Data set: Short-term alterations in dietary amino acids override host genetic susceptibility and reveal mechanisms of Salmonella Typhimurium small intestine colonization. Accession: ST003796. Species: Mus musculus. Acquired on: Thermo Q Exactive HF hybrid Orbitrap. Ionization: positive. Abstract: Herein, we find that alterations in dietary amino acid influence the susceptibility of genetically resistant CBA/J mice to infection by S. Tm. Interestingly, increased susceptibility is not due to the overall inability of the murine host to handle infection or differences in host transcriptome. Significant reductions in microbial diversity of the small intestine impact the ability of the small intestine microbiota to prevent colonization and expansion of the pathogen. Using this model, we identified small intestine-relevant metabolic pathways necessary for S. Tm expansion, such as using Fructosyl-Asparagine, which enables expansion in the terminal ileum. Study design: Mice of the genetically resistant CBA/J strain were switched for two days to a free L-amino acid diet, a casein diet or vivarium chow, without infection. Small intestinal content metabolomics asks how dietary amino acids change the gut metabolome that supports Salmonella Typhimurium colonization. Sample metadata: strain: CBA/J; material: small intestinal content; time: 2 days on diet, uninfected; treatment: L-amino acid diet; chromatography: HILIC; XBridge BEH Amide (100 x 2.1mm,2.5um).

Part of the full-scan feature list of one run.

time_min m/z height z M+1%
4.78 118.0651 9.9e5 - -
4.79 573.3091 6.4e5 1 22
4.79 191.0895 2.8e6 - -
4.79 332.2179 2.8e6 1 18
4.79 146.0602 2.0e6 - -
4.80 572.3055 1.9e6 - -
4.81 295.1653 2.1e6 1 16
4.81 510.3287 1.3e6 1 28
4.81 159.0918 3.6e6 - -
4.81 334.1796 8.8e5 1 16
4.82 131.0492 1.7e6 - -
4.82 207.1035 6.3e5 - -
4.83 157.0761 1.8e6 - -
4.83 104.1071 2.4e6 - -
4.83 206.0947 9.0e5 - -
4.83 506.2973 8.3e5 1 26
4.83 288.1917 2.7e6 1 16
4.83 221.0921 5.9e5 - -
4.84 492.2815 1.5e6 - -
4.84 170.0602 7.4e5 1 15
4.84 303.2107 6.8e5 - -
4.84 413.2091 5.3e5 - -
4.84 146.0601 3.7e6 1 14
4.84 144.0809 2.3e6 1 12
4.84 91.0545 1.7e6 1 12
4.84 399.2602 8.9e5 1 26
4.84 173.1303 8.2e5 - -
4.85 132.0808 1.3e6 - -
4.85 310.1736 1.1e6 1 19
4.85 563.3186 8.2e5 1 45
4.85 307.1440 5.3e5 - -
4.85 359.2287 3.5e6 1 19
4.85 412.2057 2.2e6 - -
4.85 166.0810 1.4e6 - -
4.85 209.1194 1.2e6 - -
4.85 314.2072 1.2e6 1 19
4.85 421.2442 9.3e5 1 25
4.85 374.2285 8.2e5 - -
4.85 243.0530 6.4e5 - -
4.85 374.2477 6.2e5 - -
4.85 77.0386 6.1e5 - -
4.85 681.3776 5.6e5 - -
4.85 218.0925 5.4e5 - -
4.85 453.2704 5.2e5 - -
4.86 431.1689 1.4e6 1 24
4.86 385.2443 9.3e5 - -
4.86 324.1893 8.6e5 1 20
4.86 130.0651 8.0e5 - -
4.86 230.0980 7.4e5 - -
4.86 192.0928 7.5e5 - -
4.86 122.0874 7.4e5 - -
4.87 373.2444 3.0e6 - -
4.87 167.0835 1.6e6 - -
4.87 543.3501 1.3e6 - -
4.87 93.0702 6.6e5 - -
4.87 119.0730 5.5e5 - -
4.87 558.2367 5.2e5 - -
4.87 381.2107 1.5e6 - -
4.87 173.1303 1.1e6 - -
4.87 165.5454 1.0e6 - -
4.88 166.6299 1.0e6 - -
4.88 387.2600 3.9e6 1 21
4.88 149.0598 3.0e6 - -
4.88 107.0491 2.3e6 - -
4.88 249.0610 1.2e6 1 15
4.88 484.3129 5.5e5 - -
4.89 239.1366 1.1e6 - -
4.89 409.2420 9.6e5 1 18
4.89 395.2264 9.1e5 - -
4.89 91.0545 2.1e6 - -
4.89 104.0577 1.8e6 - -
4.89 320.1638 1.3e6 1 21
4.89 633.3605 7.2e5 - -
4.89 529.3343 5.0e5 - -
4.90 630.3820 1.5e6 1 29
4.90 173.1302 1.2e6 - -
4.90 127.1247 1.1e6 - -
4.90 86.0968 1.3e6 - -
4.90 403.2550 9.0e5 1 16
4.91 366.2023 1.3e6 1 24
4.91 433.2446 5.7e5 - -
4.91 419.2288 5.6e5 1 30
4.91 74.0964 2.5e6 - -
4.91 388.1841 6.5e5 - -
4.92 652.3638 5.9e5 1 46
4.92 451.2526 2.6e6 - -
4.94 664.3156 1.1e6 1 31
4.94 166.0961 5.7e5 - -
4.94 686.2973 5.5e5 1 27
4.94 452.2560 5.5e5 - -
4.94 74.0964 2.4e6 1 7
4.94 789.4502 2.0e6 1 41
4.94 417.2706 1.1e6 - -
4.94 811.4322 9.2e5 1 44
4.94 210.0502 7.5e5 - -
4.94 407.2282 5.4e5 - -
4.95 162.0761 5.1e5 - -
4.96 346.2335 8.6e5 - -
4.97 738.3819 9.2e5 1 43
4.97 262.1649 6.9e5 - -
4.97 147.1209 5.7e5 - -
4.98 393.2131 9.8e5 1 23
4.98 164.1282 1.3e6 - -
4.98 444.2816 8.7e5 - -
4.99 415.1951 6.9e5 - -
5.01 132.4874 1.2e6 - -
5.01 647.3932 6.3e5 1 43
5.01 131.7181 1.2e6 - -
5.01 141.0659 1.2e6 - -
5.01 679.3830 6.5e5 - -
5.01 87.0939 5.4e5 - -
5.02 456.2815 1.5e6 - -
5.02 285.1208 1.0e6 - -
5.02 303.1314 8.4e5 1 25
5.02 793.4513 6.7e5 1 55
5.02 302.1498 6.6e5 1 27
5.02 470.2973 5.1e5 - -
5.02 478.2637 7.6e5 1 28
5.03 794.4825 7.0e5 - -
5.03 302.2073 1.9e6 - -
5.03 578.2970 5.7e5 1 36
5.03 576.2575 5.1e5 - -
5.04 303.1913 8.5e5 - -
5.04 132.1301 6.8e5 - -
5.04 663.3883 1.2e6 1 39
5.04 691.9159 6.3e5 2 66
5.04 300.1917 1.8e6 1 18
5.04 380.2178 8.9e5 - -
5.04 176.0918 6.6e5 - -
5.04 425.2368 5.8e5 - -
5.05 249.1267 2.8e6 1 12
5.05 132.1116 6.2e5 - -
5.05 132.1104 6.2e5 - -
5.05 132.0908 6.0e5 - -
5.06 288.1917 3.4e6 1 15
5.06 157.1085 1.9e6 - -
5.06 298.1284 1.3e6 1 19
5.06 549.3205 1.0e6 - -
5.06 310.1735 9.6e5 1 21
5.06 560.3111 9.4e5 - -
5.07 366.2022 1.1e6 - -
5.08 132.1083 5.2e5 - -
5.08 112.0504 3.6e6 - -
5.08 244.0928 3.4e6 1 11
5.08 266.0747 1.3e6 - -
5.08 312.1916 7.2e5 - -
5.09 391.2011 8.5e5 - -
5.09 487.1783 9.5e5 1 20
5.09 541.3344 7.0e5 1 28
5.10 118.0862 1.2e6 1 7
5.10 340.1842 5.6e5 1 16
5.11 713.4554 2.2e6 1 41
5.12 318.2023 1.6e6 1 18
5.14 111.0552 7.8e5 - -
5.15 576.3062 6.1e5 1 26
5.15 254.1611 5.8e5 1 14
5.15 417.2706 5.2e5 1 23
5.15 544.3341 7.1e5 1 25
5.16 725.3346 5.5e5 1 39
5.16 74.0964 3.2e6 - -
5.16 531.3100 9.7e5 1 35
5.19 365.1917 9.6e5 - -
5.19 313.1215 5.6e5 1 15
5.20 116.0706 5.7e5 1 6
5.21 943.5258 9.8e5 1 47
5.21 603.3711 5.2e5 - -
5.22 74.0964 3.5e6 - -
5.22 74.0964 3.1e6 - -
5.23 374.2285 8.6e5 1 20
5.24 309.1379 9.2e5 1 16
5.25 679.3832 7.9e5 1 36
5.25 132.0987 7.4e5 - -
5.26 483.2247 7.9e5 - -
5.26 183.0799 7.6e5 - -
5.26 800.4873 3.7e6 - -
5.28 461.2427 2.4e6 1 22
5.28 166.0864 2.1e6 - -
5.28 801.4907 1.5e6 - -
5.28 251.1366 9.3e5 - -
5.28 477.2708 7.9e5 - -
5.29 426.1804 1.3e6 1 23
5.29 609.2509 8.5e5 1 28
5.29 474.2922 5.9e5 1 25
5.29 385.2444 5.8e5 1 23
5.29 675.3921 1.2e6 1 32
5.30 456.2074 8.9e5 - -
5.30 359.2287 2.2e6 1 17
5.30 347.0947 1.3e6 1 14
5.30 575.3187 1.3e6 1 31
5.30 445.2656 1.2e6 - -
5.30 340.1842 6.0e5 - -
5.31 237.1235 2.0e6 - -
5.31 133.0990 1.0e6 - -
5.31 276.1343 9.8e5 1 17
5.31 381.2107 6.7e5 - -
5.32 131.7181 6.8e5 - -
5.32 132.4874 6.6e5 - -
5.32 152.0567 2.5e6 1 5
5.32 244.0792 9.0e5 1 14
5.32 488.3079 7.7e5 1 34
5.32 415.2550 7.3e5 - -
5.33 320.1638 1.3e6 1 15
5.33 614.3871 1.1e6 - -
5.33 470.2973 8.6e5 - -
5.33 431.2864 8.3e5 1 23
5.33 789.4288 5.9e5 1 43
5.33 846.4716 5.9e5 1 49
5.33 353.1914 5.1e5 - -
5.33 513.2994 2.4e6 1 30
5.33 601.2975 1.2e6 1 32
5.33 373.2445 7.2e5 - -
5.33 644.3939 6.6e5 1 41
5.33 330.2022 6.5e5 - -
5.33 374.1685 5.1e5 1 16
5.34 152.0568 2.6e6 - -
5.34 306.0808 2.4e6 1 13
5.34 389.2393 1.4e6 1 20
5.34 352.1866 1.1e6 - -
5.34 225.1210 2.4e6 - -
5.34 158.1176 6.9e5 - -
5.35 332.2179 1.2e6 - -
5.35 411.2213 7.2e5 1 20
5.36 84.9117 1.4e6 - -
5.36 599.3398 9.0e5 - -
5.36 246.1336 7.0e5 - -
5.36 345.2132 3.2e6 1 19
5.36 274.1760 2.0e6 1 15
5.36 367.1951 1.6e6 - -
5.36 296.1581 1.0e6 1 12
5.36 264.1442 2.6e6 1 12
5.37 449.2394 8.7e5 1 30
5.37 148.0969 5.8e5 - -
5.37 288.1917 1.5e6 1 14
5.38 281.1495 1.3e6 1 17
5.38 577.3344 8.7e5 1 31
5.38 736.3274 7.9e5 1 39
5.38 310.1736 5.3e5 1 15
5.38 360.2127 5.2e5 - -
5.38 396.2129 5.7e5 1 25
5.39 84.9117 1.6e6 - -
5.39 86.9090 7.0e5 - -
5.39 312.1319 1.2e6 1 14
5.39 714.3455 1.2e6 1 39
5.39 383.1690 9.5e5 1 19
5.39 241.0949 6.7e5 - -
5.39 427.1953 5.7e5 1 18
5.39 326.1476 5.6e5 - -
5.39 322.0548 1.3e6 1 11
5.39 752.3013 5.9e5 1 36
5.40 350.1744 5.7e5 - -
5.41 74.0964 3.0e6 - -
5.42 74.0964 2.7e6 - -
5.42 208.0138 6.7e5 - -
5.42 663.2905 5.6e5 1 33
5.43 248.1493 2.5e6 1 11
5.43 122.9245 2.0e6 - -
5.45 86.0969 2.5e6 - -
5.45 290.8472 2.3e6 - -
5.45 74.0964 3.0e6 - -
5.46 86.0969 2.4e6 - -
5.46 206.8860 2.4e6 - -
5.46 237.1234 6.0e5 1 12
5.46 124.9227 1.2e6 - -
5.48 156.0422 1.6e6 - -
5.49 260.0531 1.4e6 1 9
5.49 144.1020 5.0e5 - -
5.50 626.6925 8.8e5 1 10
5.50 542.7313 1.8e6 1 8
5.51 458.7698 2.3e6 1 7
5.51 158.0403 1.8e6 - -
5.51 374.8084 1.3e6 1 5
5.51 144.1020 1.3e6 - -
5.51 710.6537 7.3e5 1 13
5.51 794.6151 5.6e5 1 28
5.52 151.0617 5.2e5 - -
5.53 133.0318 3.9e6 - -
5.53 182.0579 7.1e5 - -
5.55 144.1020 2.9e6 1 9
5.55 393.8926 1.5e6 1 7
5.55 104.0529 3.4e6 - -
5.55 309.9312 1.7e6 1 8
5.55 513.2993 7.9e5 - -
5.55 477.8540 6.0e5 1 11
5.56 144.1020 2.9e6 1 9
5.57 482.2375 5.1e5 - -
5.57 412.9767 1.7e6 - -
5.57 87.0267 6.0e5 - -
5.58 102.0550 9.5e5 - -
5.58 496.9381 8.1e5 - -
5.58 552.2299 7.2e5 1 27
5.58 599.9835 6.8e5 1 24
5.58 444.2815 5.6e5 - -
5.59 151.0579 8.0e5 - -
5.59 792.9317 6.3e5 2 104
5.59 118.4119 1.1e6 - -
5.60 152.0542 3.9e6 1 8
5.60 119.0833 1.9e6 1 9
5.60 419.2498 1.7e6 1 19
5.60 117.7617 1.1e6 - -
5.61 140.0682 8.8e5 - -
5.62 104.0529 3.4e6 - -
5.62 203.1391 1.8e6 - -
5.63 74.0964 3.0e6 - -
5.63 257.1470 7.0e5 - -
5.63 389.2392 1.4e6 1 24
5.64 632.2772 7.8e5 1 33
5.64 324.1319 1.1e6 1 16
5.64 427.1953 1.0e6 1 18
5.64 360.2127 8.7e5 1 23
5.64 457.2057 5.8e5 1 24
5.65 312.1319 1.7e6 1 13
5.65 274.1760 1.3e6 - -
5.65 298.1164 1.3e6 1 11
5.65 106.0863 9.6e5 - -
5.65 132.1019 2.0e6 - -
5.65 383.1690 5.2e5 1 19
5.66 74.0964 3.0e6 - -
5.66 342.1426 1.1e6 1 17
5.66 755.3487 5.7e5 - -
5.66 373.2445 1.2e6 1 18
5.66 279.1339 1.0e6 1 18
5.67 332.2179 7.7e5 - -
5.68 441.2108 8.0e5 1 21
5.68 318.1482 8.5e5 - -
5.68 304.1866 1.7e6 1 15
5.68 394.1972 5.7e5 - -
5.69 223.1078 2.0e6 1 11
5.69 286.1760 1.8e6 - -
5.69 233.1496 1.7e6 1 12
5.69 403.2550 1.6e6 - -
5.69 383.2287 9.1e5 1 18
5.69 345.2131 1.0e6 - -
5.69 300.1917 5.1e5 1 17
5.70 318.2022 7.3e5 - -
5.70 417.2341 6.1e5 1 18
5.70 331.1974 5.1e5 1 21
5.70 102.0915 1.5e6 - -
5.70 184.0639 1.2e6 1 7
5.70 657.3083 9.4e5 - -
5.70 431.2500 6.6e5 - -
5.70 357.2131 5.9e5 - -
5.71 371.2288 5.1e5 1 21
5.71 535.0895 1.5e6 1 26
5.71 358.1971 9.5e5 1 23
5.71 346.1971 7.5e5 - -
5.71 440.1120 5.7e5 1 21
5.71 74.0964 2.8e6 - -
5.71 260.1605 1.6e6 1 15
5.71 544.3116 1.3e6 1 25
5.71 215.1391 1.2e6 1 18
5.71 87.0444 1.1e6 - -
5.71 86.0969 8.5e5 - -
5.71 351.1760 8.5e5 - -
5.71 533.3254 8.3e5 1 34
5.72 272.1603 1.7e6 1 14
5.72 558.1864 1.7e6 1 23
5.72 717.3926 9.1e5 - -
5.72 242.1022 6.6e5 - -
5.72 316.1866 1.6e6 - -
5.72 243.1339 1.6e6 - -
5.72 221.0954 1.2e6 - -
5.72 86.0605 9.2e5 - -
5.72 262.1284 5.8e5 - -
5.72 498.2882 5.6e5 1 32
5.73 261.1444 3.8e6 1 13
5.73 171.7376 1.1e6 - -
5.73 271.1400 1.1e6 - -
5.73 130.0499 8.2e5 - -
5.73 514.1603 7.4e5 1 29
5.73 243.0378 7.4e5 - -
5.73 205.1006 1.2e6 - -
5.73 170.6030 1.1e6 - -
5.73 111.1477 7.8e5 - -
5.74 206.0482 1.1e6 1 8
5.74 267.1339 1.0e6 1 18
5.74 153.1584 3.2e6 - -
5.74 661.2672 1.4e6 1 25
5.74 229.1547 1.2e6 - -
5.74 678.2938 6.6e5 1 45
5.75 205.0820 6.2e5 - -
5.75 253.1658 5.7e5 - -
5.75 259.0924 6.1e5 - -
5.75 621.3275 2.3e6 - -
5.75 342.1295 1.7e6 1 21
5.75 413.1236 5.5e5 - -
5.76 519.1156 8.3e5 - -
5.76 138.0550 2.3e6 1 8
5.76 310.1759 1.2e6 - -
5.77 622.3309 7.5e5 - -
5.79 659.2833 9.5e5 - -
5.79 643.3094 9.0e5 1 31
5.79 171.1655 6.5e5 - -
5.79 266.1150 1.4e6 - -
5.79 147.1208 5.3e5 - -
5.80 74.0964 3.9e6 - -
5.80 132.1019 1.3e6 - -
5.83 122.0712 2.1e6 - -
5.83 144.0479 7.9e5 1 7
5.84 221.0922 6.5e5 - -
5.85 138.0551 2.1e6 - -
